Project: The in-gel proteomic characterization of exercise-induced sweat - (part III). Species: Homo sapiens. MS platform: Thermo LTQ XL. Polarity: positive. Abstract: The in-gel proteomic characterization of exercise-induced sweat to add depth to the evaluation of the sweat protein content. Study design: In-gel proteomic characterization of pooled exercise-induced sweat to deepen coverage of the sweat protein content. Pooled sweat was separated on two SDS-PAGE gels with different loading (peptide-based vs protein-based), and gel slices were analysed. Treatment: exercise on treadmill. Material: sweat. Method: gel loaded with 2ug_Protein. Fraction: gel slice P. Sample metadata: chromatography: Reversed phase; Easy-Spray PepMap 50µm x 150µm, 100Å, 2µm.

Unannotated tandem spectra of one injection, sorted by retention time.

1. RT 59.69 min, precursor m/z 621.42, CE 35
621.76 | 10 / 603.35 | 33 / 564.22 | 23 / 563.35 | 80 / 546.37 | 18 / 545.43 | 87 / 505.40 | 19 / 504.56 | 22 / 503.33 | 22 / 488.25 | 15 / 487.31 | 100 / 447.46 | 11 / 445.33 | 17 / 430.38 | 15 / 429.53 | 82 / 428.26 | 11 / 389.30 | 29 / 387.18 | 10 / 372.51 | 8 / 371.26 | 40 / 331.36 | 14 / 273.15 | 15

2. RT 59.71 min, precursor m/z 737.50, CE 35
737.87 | 22 / 719.50 | 18 / 680.75 | 41 / 679.65 | 70 / 678.25 | 17 / 662.72 | 25 / 661.54 | 100 / 621.61 | 49 / 604.53 | 22 / 603.54 | 57 / 563.53 | 14 / 561.39 | 18 / 546.54 | 14 / 545.58 | 79 / 505.44 | 37 / 503.43 | 14 / 487.54 | 50 / 447.26 | 18 / 445.44 | 30 / 430.68 | 25 / 389.19 | 43 / 331.45 | 18

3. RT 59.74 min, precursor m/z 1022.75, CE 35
1005.86 | 56 / 1005.25 | 100 / 990.94 | 19 / 961.41 | 16 / 947.72 | 46 / 813.27 | 29 / 744.41 | 40 / 726.84 | 39 / 679.98 | 11 / 599.19 | 16 / 580.17 | 22 / 557.54 | 21 / 424.92 | 25

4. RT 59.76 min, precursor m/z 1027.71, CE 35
1027.86 | 100 / 1011.07 | 24 / 969.86 | 24 / 952.81 | 13 / 951.85 | 31 / 835.66 | 28 / 795.80 | 13 / 777.55 | 13 / 739.39 | 3 / 736.87 | 10 / 735.66 | 9 / 719.77 | 14 / 680.70 | 11 / 679.39 | 3 / 619.73 | 5 / 618.65 | 6 / 505.38 | 4 / 503.77 | 14 / 447.35 | 4 / 389.14 | 6

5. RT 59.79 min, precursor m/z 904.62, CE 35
873.53 | 97 / 830.23 | 100 / 683.80 | 67 / 507.33 | 71 / 455.57 | 87

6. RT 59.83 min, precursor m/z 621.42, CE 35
604.59 | 10 / 603.83 | 15 / 564.79 | 21 / 563.58 | 100 / 546.40 | 25 / 545.40 | 66 / 505.62 | 26 / 504.78 | 17 / 503.64 | 34 / 488.42 | 15 / 487.57 | 91 / 486.87 | 19 / 429.31 | 60 / 389.49 | 14 / 388.75 | 12 / 387.34 | 35 / 371.34 | 32 / 331.24 | 61 / 329.95 | 16 / 313.37 | 19 / 273.31 | 11 / 215.09 | 10

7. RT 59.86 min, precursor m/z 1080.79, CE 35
1063.53 | 40 / 793.75 | 34 / 715.29 | 8 / 541.08 | 40 / 464.92 | 100

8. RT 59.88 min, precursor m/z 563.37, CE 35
545.41 | 100 / 507.43 | 24 / 505.29 | 46 / 493.82 | 12 / 487.25 | 53 / 474.99 | 24 / 445.77 | 26 / 445.04 | 38 / 430.59 | 59 / 429.36 | 50 / 426.36 | 53 / 425.26 | 17 / 401.29 | 18 / 393.20 | 39 / 390.25 | 16 / 389.45 | 10 / 387.34 | 22 / 379.57 | 10 / 371.50 | 11 / 327.21 | 19 / 313.75 | 25 / 273.07 | 13

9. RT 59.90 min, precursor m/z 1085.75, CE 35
1085.96 | 100 / 1054.25 | 9 / 1028.65 | 8 / 1010.83 | 6 / 1009.97 | 6 / 951.87 | 30 / 912.91 | 9 / 911.80 | 15 / 893.81 | 15 / 853.86 | 18 / 851.63 | 9 / 836.06 | 11 / 795.78 | 7 / 777.91 | 23 / 719.84 | 8 / 677.80 | 21 / 662.61 | 8 / 621.63 | 6 / 619.36 | 14 / 389.39 | 19 / 382.56 | 7 / 332.59 | 10

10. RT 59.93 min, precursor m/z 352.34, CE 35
329.17 | 48 / 328.37 | 15 / 311.34 | 100 / 310.63 | 12 / 127.10 | 6

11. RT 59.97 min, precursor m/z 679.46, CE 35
679.68 | 24 / 661.58 | 39 / 621.56 | 74 / 604.50 | 17 / 603.50 | 79 / 563.59 | 37 / 546.44 | 31 / 545.46 | 40 / 505.99 | 14 / 505.19 | 21 / 503.45 | 34 / 487.41 | 100 / 447.46 | 33 / 445.50 | 20 / 430.56 | 18 / 429.48 | 69 / 390.29 | 13 / 389.37 | 45 / 387.38 | 19 / 331.31 | 31 / 311.08 | 14 / 273.40 | 17

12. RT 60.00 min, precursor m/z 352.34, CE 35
329.09 | 34 / 328.33 | 17 / 311.20 | 100 / 127.00 | 4

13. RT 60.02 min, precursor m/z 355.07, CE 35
338.97 | 4 / 337.26 | 6 / 330.98 | 7 / 313.23 | 10 / 285.01 | 11 / 267.07 | 100

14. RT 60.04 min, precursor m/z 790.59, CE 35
775.06 | 6 / 773.52 | 100 / 772.71 | 70 / 762.68 | 5 / 754.80 | 9 / 750.11 | 3 / 696.28 | 3 / 684.46 | 8 / 654.25 | 14 / 587.54 | 7 / 548.95 | 13 / 523.16 | 13 / 465.03 | 3 / 464.41 | 10 / 424.01 | 7 / 407.11 | 10 / 348.68 | 13 / 309.23 | 7 / 294.20 | 5 / 290.92 | 16 / 285.09 | 4 / 233.51 | 4

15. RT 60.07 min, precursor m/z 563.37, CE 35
547.42 | 28 / 546.50 | 79 / 545.33 | 100 / 543.30 | 88 / 526.96 | 30 / 520.65 | 26 / 517.69 | 64 / 516.43 | 79 / 505.39 | 87 / 503.49 | 22 / 487.51 | 76 / 475.06 | 91 / 465.38 | 22 / 445.49 | 24 / 429.51 | 27 / 392.97 | 21 / 387.38 | 50 / 362.44 | 40 / 335.36 | 32 / 327.25 | 39 / 314.07 | 29 / 313.16 | 45

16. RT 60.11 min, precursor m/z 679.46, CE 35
679.73 | 21 / 662.03 | 34 / 661.22 | 65 / 622.67 | 18 / 621.75 | 98 / 620.82 | 14 / 604.67 | 36 / 603.59 | 100 / 561.45 | 40 / 546.58 | 23 / 545.46 | 99 / 505.43 | 24 / 503.69 | 36 / 488.65 | 30 / 487.42 | 95 / 447.72 | 42 / 429.45 | 51 / 389.27 | 84 / 387.39 | 30 / 331.29 | 41 / 313.32 | 20 / 273.12 | 20

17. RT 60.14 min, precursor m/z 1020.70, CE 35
1007.46 | 8 / 1003.53 | 18 / 1002.83 | 18 / 1002.03 | 100 / 1000.02 | 30 / 984.31 | 39 / 964.85 | 13 / 917.35 | 7 / 907.12 | 23 / 884.40 | 17 / 861.75 | 10 / 777.49 | 8 / 741.67 | 11 / 723.77 | 19 / 621.08 | 10 / 349.25 | 11

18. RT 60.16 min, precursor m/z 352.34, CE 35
328.88 | 43 / 311.18 | 100 / 127.01 | 4

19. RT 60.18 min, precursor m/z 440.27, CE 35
422.74 | 100 / 421.69 | 23 / 310.68 | 16 / 198.95 | 19

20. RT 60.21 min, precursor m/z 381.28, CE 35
366.24 | 7 / 364.70 | 4 / 363.38 | 100 / 362.61 | 31 / 361.20 | 5 / 357.07 | 4 / 352.22 | 4 / 345.38 | 9 / 339.29 | 12 / 338.28 | 11 / 337.34 | 4 / 335.57 | 9 / 323.15 | 5 / 310.12 | 6 / 294.96 | 5 / 271.33 | 5 / 265.20 | 4 / 255.25 | 5 / 245.01 | 4 / 197.21 | 4 / 184.20 | 4 / 181.00 | 4

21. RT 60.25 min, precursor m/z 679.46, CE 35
661.41 | 96 / 660.53 | 32 / 635.94 | 15 / 622.60 | 18 / 621.49 | 68 / 611.21 | 16 / 604.65 | 43 / 603.49 | 100 / 564.49 | 24 / 563.22 | 16 / 561.62 | 19 / 546.55 | 41 / 545.41 | 88 / 505.47 | 29 / 503.38 | 26 / 487.31 | 37 / 445.72 | 18 / 429.61 | 45 / 389.33 | 23 / 387.47 | 19 / 371.56 | 25 / 329.12 | 22

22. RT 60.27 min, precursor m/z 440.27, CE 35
422.79 | 100 / 422.08 | 28 / 421.19 | 9 / 371.30 | 8 / 310.86 | 10 / 310.15 | 15 / 198.89 | 27

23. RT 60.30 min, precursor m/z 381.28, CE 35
363.28 | 100 / 362.10 | 5 / 361.34 | 9 / 353.30 | 25 / 346.30 | 3 / 345.44 | 9 / 336.41 | 4 / 326.16 | 3 / 319.28 | 7 / 317.05 | 4 / 312.52 | 4 / 309.10 | 11 / 305.27 | 8 / 303.35 | 4 / 283.15 | 5 / 279.10 | 5 / 268.61 | 4 / 267.47 | 5 / 243.11 | 4 / 213.19 | 8 / 210.70 | 4 / 170.99 | 5

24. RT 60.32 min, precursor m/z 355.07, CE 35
339.16 | 4 / 337.36 | 6 / 313.24 | 4 / 311.09 | 4 / 285.10 | 14 / 267.04 | 100

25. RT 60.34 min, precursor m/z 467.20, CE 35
449.04 | 11 / 355.09 | 100 / 311.12 | 43 / 243.06 | 11 / 198.94 | 14

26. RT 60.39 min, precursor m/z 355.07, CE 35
339.13 | 4 / 285.07 | 14 / 266.98 | 100

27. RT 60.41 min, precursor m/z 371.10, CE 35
355.17 | 100

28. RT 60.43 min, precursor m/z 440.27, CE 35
422.70 | 100 / 421.48 | 20 / 399.27 | 10 / 396.33 | 5 / 380.28 | 4 / 372.39 | 3 / 371.18 | 11 / 310.57 | 20 / 309.65 | 3 / 199.03 | 17

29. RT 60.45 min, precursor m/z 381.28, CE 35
364.73 | 10 / 363.96 | 14 / 362.99 | 100 / 361.17 | 15 / 358.76 | 7 / 353.32 | 20 / 340.26 | 14 / 339.26 | 6 / 337.30 | 8 / 335.43 | 8 / 334.57 | 12 / 330.72 | 6 / 323.48 | 9 / 321.70 | 15 / 312.96 | 5 / 303.29 | 5 / 287.32 | 5 / 270.49 | 5 / 267.28 | 8 / 213.16 | 7 / 179.12 | 5 / 132.96 | 6

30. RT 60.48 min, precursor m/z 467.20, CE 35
458.04 | 4 / 450.12 | 6 / 449.15 | 33 / 448.23 | 9 / 426.27 | 18 / 425.54 | 11 / 424.13 | 3 / 423.29 | 5 / 421.01 | 12 / 419.43 | 4 / 408.28 | 15 / 399.10 | 4 / 393.13 | 5 / 355.18 | 100 / 323.30 | 4 / 311.22 | 31 / 308.88 | 5 / 242.96 | 6 / 198.98 | 15

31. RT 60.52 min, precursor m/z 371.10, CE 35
355.12 | 100 / 352.52 | 4 / 329.65 | 3

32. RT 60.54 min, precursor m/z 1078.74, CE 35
1064.72 | 18 / 1062.95 | 32 / 1061.01 | 7 / 1060.38 | 100 / 1055.40 | 19 / 1048.62 | 11 / 1042.63 | 11 / 1032.85 | 8 / 1032.12 | 9 / 1030.37 | 17 / 1022.09 | 31 / 1003.84 | 9 / 977.31 | 9 / 921.17 | 13 / 914.85 | 8 / 905.06 | 9 / 892.83 | 18 / 871.70 | 21 / 840.64 | 14 / 765.87 | 8 / 739.66 | 10 / 531.32 | 8

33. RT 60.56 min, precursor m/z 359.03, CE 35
350.54 | 4 / 341.21 | 100 / 340.36 | 23 / 330.79 | 4 / 327.05 | 12 / 317.18 | 5 / 315.14 | 4 / 313.15 | 14 / 303.28 | 4 / 302.12 | 3 / 299.87 | 5 / 299.00 | 5 / 287.94 | 3 / 270.96 | 11 / 270.03 | 18 / 269.20 | 19 / 268.06 | 7 / 254.77 | 3 / 245.10 | 4 / 228.78 | 11 / 215.11 | 9

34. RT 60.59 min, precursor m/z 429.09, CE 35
410.97 | 7 / 383.15 | 6 / 358.91 | 8 / 358.16 | 4 / 341.12 | 100

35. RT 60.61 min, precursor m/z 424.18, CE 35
406.32 | 12 / 405.25 | 8 / 403.30 | 3 / 399.30 | 3 / 383.29 | 8 / 382.55 | 21 / 381.09 | 11 / 378.14 | 3 / 377.29 | 4 / 365.28 | 100 / 364.63 | 8 / 355.16 | 4 / 351.01 | 4 / 347.31 | 3

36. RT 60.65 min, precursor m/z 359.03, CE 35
358.75 | 10 / 345.03 | 4 / 344.36 | 4 / 343.05 | 5 / 342.12 | 7 / 341.09 | 100 / 339.47 | 5 / 327.21 | 6 / 326.60 | 4 / 323.49 | 7 / 317.99 | 4 / 317.20 | 7 / 315.28 | 6 / 313.08 | 5 / 302.66 | 4 / 286.99 | 6 / 285.08 | 6 / 271.03 | 17 / 270.02 | 15 / 269.03 | 20 / 268.02 | 7 / 238.10 | 4

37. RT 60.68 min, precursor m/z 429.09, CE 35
411.38 | 6 / 410.45 | 5 / 383.19 | 3 / 358.67 | 9 / 341.03 | 100 / 319.04 | 4

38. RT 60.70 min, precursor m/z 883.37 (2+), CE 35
1284.68 | 17 / 1282.51 | 13 / 1170.64 | 14 / 1113.47 | 24 / 1056.54 | 11 / 1001.57 | 12 / 999.80 | 12 / 965.32 | 11 / 912.54 | 13 / 865.59 | 100 / 864.53 | 13 / 852.52 | 19 / 809.80 | 13 / 792.58 | 17 / 766.53 | 48 / 765.49 | 56 / 732.72 | 16 / 723.02 | 12 / 708.25 | 14 / 651.55 | 12 / 637.35 | 26 / 580.42 | 11

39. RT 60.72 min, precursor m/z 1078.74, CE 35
1060.41 | 38 / 1059.60 | 23 / 1047.69 | 44 / 1026.33 | 24 / 1021.70 | 100 / 1012.74 | 15 / 1009.03 | 20 / 1007.58 | 25 / 956.76 | 25 / 926.79 | 18 / 909.44 | 37 / 904.66 | 26 / 860.79 | 16 / 747.01 | 19 / 703.61 | 42 / 694.33 | 18 / 656.90 | 19 / 654.62 | 23 / 634.74 | 16 / 603.27 | 22 / 590.04 | 17 / 566.90 | 16

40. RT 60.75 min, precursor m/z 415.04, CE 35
406.11 | 3 / 399.07 | 7 / 397.58 | 4 / 396.96 | 7 / 396.24 | 5 / 386.39 | 3 / 369.19 | 7 / 344.49 | 17 / 327.00 | 100

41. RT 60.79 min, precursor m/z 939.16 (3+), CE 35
1464.59 | 39 / 1452.86 | 57 / 1451.94 | 55 / 1353.86 | 44 / 1336.40 | 50 / 1335.64 | 39 / 1281.70 | 43 / 1237.67 | 100 / 1236.78 | 72 / 1169.86 | 51 / 1168.89 | 48 / 1125.46 | 36 / 1074.48 | 58 / 1069.93 | 63 / 1006.57 | 39 / 911.77 | 37 / 894.49 | 42 / 893.55 | 44 / 765.54 | 49 / 669.51 | 57 / 641.68 | 42 / 584.90 | 48

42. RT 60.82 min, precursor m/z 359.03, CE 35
358.97 | 5 / 342.08 | 4 / 341.08 | 100 / 338.80 | 8 / 326.68 | 3 / 323.84 | 4 / 318.19 | 3 / 317.53 | 3 / 313.71 | 3 / 271.08 | 4 / 270.07 | 27 / 269.00 | 15 / 268.08 | 3

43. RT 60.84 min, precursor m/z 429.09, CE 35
411.34 | 5 / 410.47 | 4 / 358.69 | 10 / 341.13 | 100 / 319.07 | 3

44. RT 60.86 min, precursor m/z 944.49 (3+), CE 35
1453.03 | 7 / 1352.83 | 9 / 1243.04 | 10 / 1187.75 | 7 / 1152.36 | 11 / 1133.29 | 10 / 1130.58 | 10 / 1105.48 | 13 / 1091.80 | 8 / 1069.68 | 13 / 926.68 | 19 / 924.22 | 10 / 923.43 | 100 / 917.76 | 28 / 909.63 | 25 / 897.66 | 8 / 882.39 | 9 / 880.35 | 8 / 798.80 | 9 / 754.09 | 7 / 717.37 | 7 / 666.56 | 7

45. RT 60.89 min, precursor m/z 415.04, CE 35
399.12 | 3 / 397.29 | 10 / 396.38 | 13 / 369.25 | 5 / 344.61 | 11 / 327.00 | 100

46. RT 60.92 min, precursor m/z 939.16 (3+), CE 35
1453.00 | 69 / 1451.91 | 61 / 1336.32 | 45 / 1286.42 | 100 / 1285.60 | 48 / 1237.53 | 41 / 1236.62 | 69 / 1171.68 | 41 / 1170.88 | 77 / 1169.37 | 45 / 1168.64 | 87 / 1135.85 | 40 / 1125.70 | 69 / 1081.87 | 41 / 1074.53 | 57 / 1069.79 | 73 / 978.73 | 68 / 893.63 | 40 / 765.55 | 91 / 669.62 | 44 / 585.14 | 63 / 535.53 | 70

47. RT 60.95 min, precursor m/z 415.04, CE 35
399.13 | 4 / 397.15 | 12 / 396.11 | 10 / 369.20 | 4 / 344.85 | 10 / 327.08 | 100

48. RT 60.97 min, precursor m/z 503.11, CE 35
486.32 | 4 / 485.28 | 11 / 484.45 | 8 / 483.22 | 4 / 478.93 | 5 / 477.84 | 3 / 462.14 | 4 / 461.29 | 17 / 457.12 | 5 / 415.14 | 21 / 341.15 | 9 / 298.20 | 4 / 281.13 | 100 / 221.11 | 4

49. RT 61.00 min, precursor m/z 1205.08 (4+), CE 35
1740.74 | 24 / 1535.70 | 86 / 1431.82 | 38 / 1389.62 | 19 / 1375.36 | 20 / 1328.66 | 18 / 1326.07 | 38 / 1308.48 | 18 / 1192.22 | 34 / 1189.18 | 60 / 1187.18 | 26 / 1186.38 | 73 / 1182.77 | 21 / 1177.11 | 24 / 1171.53 | 26 / 1165.23 | 29 / 1158.98 | 100 / 1122.51 | 53 / 1117.73 | 38 / 1098.91 | 60 / 1074.77 | 30 / 1003.96 | 27

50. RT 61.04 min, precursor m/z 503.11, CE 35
486.18 | 4 / 485.26 | 10 / 484.62 | 7 / 462.34 | 3 / 461.29 | 12 / 457.08 | 4 / 456.29 | 3 / 415.08 | 23 / 341.15 | 11 / 298.66 | 9 / 280.98 | 100 / 221.08 | 9

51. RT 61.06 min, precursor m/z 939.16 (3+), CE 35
1453.07 | 58 / 1346.97 | 35 / 1335.48 | 100 / 1286.14 | 43 / 1282.16 | 51 / 1237.97 | 40 / 1237.32 | 35 / 1236.71 | 61 / 1168.81 | 90 / 1135.88 | 58 / 1125.34 | 68 / 1090.73 | 34 / 1074.90 | 31 / 926.85 | 38 / 921.94 | 67 / 920.86 | 51 / 903.43 | 41 / 898.05 | 48 / 893.19 | 81 / 765.61 | 59 / 641.72 | 55 / 585.00 | 76

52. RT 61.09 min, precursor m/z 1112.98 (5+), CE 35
1481.73 | 27 / 1438.28 | 25 / 1345.00 | 26 / 1278.31 | 26 / 1254.63 | 43 / 1253.89 | 54 / 1253.16 | 27 / 1225.59 | 70 / 1224.79 | 50 / 1220.85 | 78 / 1201.90 | 40 / 1196.78 | 100 / 1171.83 | 53 / 1100.37 | 29 / 1092.73 | 36 / 1053.27 | 57 / 1006.65 | 35 / 999.24 | 26 / 959.75 | 34 / 953.84 | 34 / 951.67 | 60 / 941.37 | 25

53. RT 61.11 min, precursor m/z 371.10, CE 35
355.14 | 100 / 353.65 | 5 / 352.92 | 16 / 352.18 | 4 / 335.08 | 3 / 330.14 | 5 / 329.29 | 6 / 311.30 | 5 / 283.12 | 4 / 282.15 | 10 / 281.31 | 4 / 259.00 | 5 / 240.64 | 4 / 147.11 | 6 / 128.98 | 5

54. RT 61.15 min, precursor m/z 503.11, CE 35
494.20 | 4 / 485.13 | 25 / 484.26 | 4 / 478.53 | 4 / 467.09 | 3 / 462.14 | 6 / 461.13 | 10 / 459.26 | 4 / 457.00 | 3 / 444.32 | 3 / 443.54 | 4 / 415.09 | 29 / 341.19 | 8 / 298.50 | 9 / 281.15 | 100 / 221.08 | 8

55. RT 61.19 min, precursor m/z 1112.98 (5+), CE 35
1437.78 | 100 / 1343.59 | 67 / 1333.36 | 57 / 1278.32 | 43 / 1265.62 | 72 / 1258.67 | 97 / 1253.45 | 70 / 1224.85 | 57 / 1221.19 | 49 / 1202.38 | 51 / 1181.00 | 75 / 1174.04 | 62 / 1171.54 | 69 / 1167.65 | 70 / 1094.48 | 44 / 1089.47 | 42 / 1071.45 | 55 / 1053.04 | 54 / 998.22 | 64 / 975.63 | 43 / 955.34 | 42 / 878.61 | 44

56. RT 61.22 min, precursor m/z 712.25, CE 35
694.59 | 7 / 693.71 | 10 / 666.13 | 4 / 653.00 | 7 / 543.47 | 19 / 542.34 | 100 / 540.42 | 4 / 527.42 | 3 / 526.37 | 31 / 512.41 | 3 / 356.38 | 4

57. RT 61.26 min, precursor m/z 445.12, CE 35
429.02 | 100 / 427.06 | 15 / 426.43 | 8 / 399.13 | 3 / 341.11 | 23 / 333.09 | 6 / 221.21 | 4 / 202.98 | 3

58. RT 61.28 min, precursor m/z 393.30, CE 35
392.96 | 10 / 384.40 | 4 / 376.06 | 15 / 374.93 | 100 / 373.00 | 13 / 371.18 | 3 / 368.17 | 3 / 364.94 | 5 / 358.01 | 4 / 357.06 | 6 / 352.17 | 21 / 351.29 | 7 / 349.13 | 7 / 347.18 | 7 / 334.93 | 5 / 334.05 | 9 / 332.82 | 3 / 318.35 | 3 / 280.97 | 19 / 259.22 | 6

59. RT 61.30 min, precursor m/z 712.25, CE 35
695.13 | 11 / 694.00 | 30 / 692.98 | 10 / 688.74 | 4 / 684.45 | 4 / 675.57 | 4 / 667.66 | 5 / 665.93 | 9 / 652.84 | 11 / 646.93 | 5 / 604.22 | 3 / 599.03 | 4 / 597.84 | 7 / 543.38 | 24 / 542.38 | 100 / 541.41 | 5 / 527.51 | 11 / 526.45 | 41 / 370.48 | 3 / 356.35 | 5

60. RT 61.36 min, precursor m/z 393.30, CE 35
392.94 | 12 / 376.11 | 18 / 374.92 | 100 / 372.92 | 9 / 369.89 | 6 / 369.09 | 4 / 364.07 | 7 / 358.14 | 4 / 356.77 | 4 / 352.89 | 10 / 351.99 | 17 / 349.29 | 14 / 347.91 | 10 / 347.07 | 10 / 344.10 | 6 / 334.88 | 9 / 333.85 | 13 / 313.69 | 4 / 308.19 | 6 / 299.98 | 5 / 281.20 | 37 / 134.02 | 6

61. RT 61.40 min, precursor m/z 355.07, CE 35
339.09 | 3 / 336.99 | 3 / 284.90 | 15 / 266.99 | 100

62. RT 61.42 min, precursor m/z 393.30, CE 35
385.38 | 4 / 378.86 | 7 / 376.03 | 16 / 374.96 | 100 / 374.32 | 21 / 373.08 | 6 / 365.93 | 7 / 365.13 | 8 / 356.97 | 14 / 352.90 | 8 / 352.08 | 12 / 351.44 | 5 / 350.37 | 4 / 348.73 | 6 / 346.94 | 19 / 338.13 | 4 / 334.89 | 7 / 333.98 | 13 / 332.99 | 6 / 281.36 | 18 / 280.73 | 6 / 232.97 | 5

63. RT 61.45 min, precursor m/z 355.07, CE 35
339.25 | 4 / 284.95 | 15 / 267.04 | 100
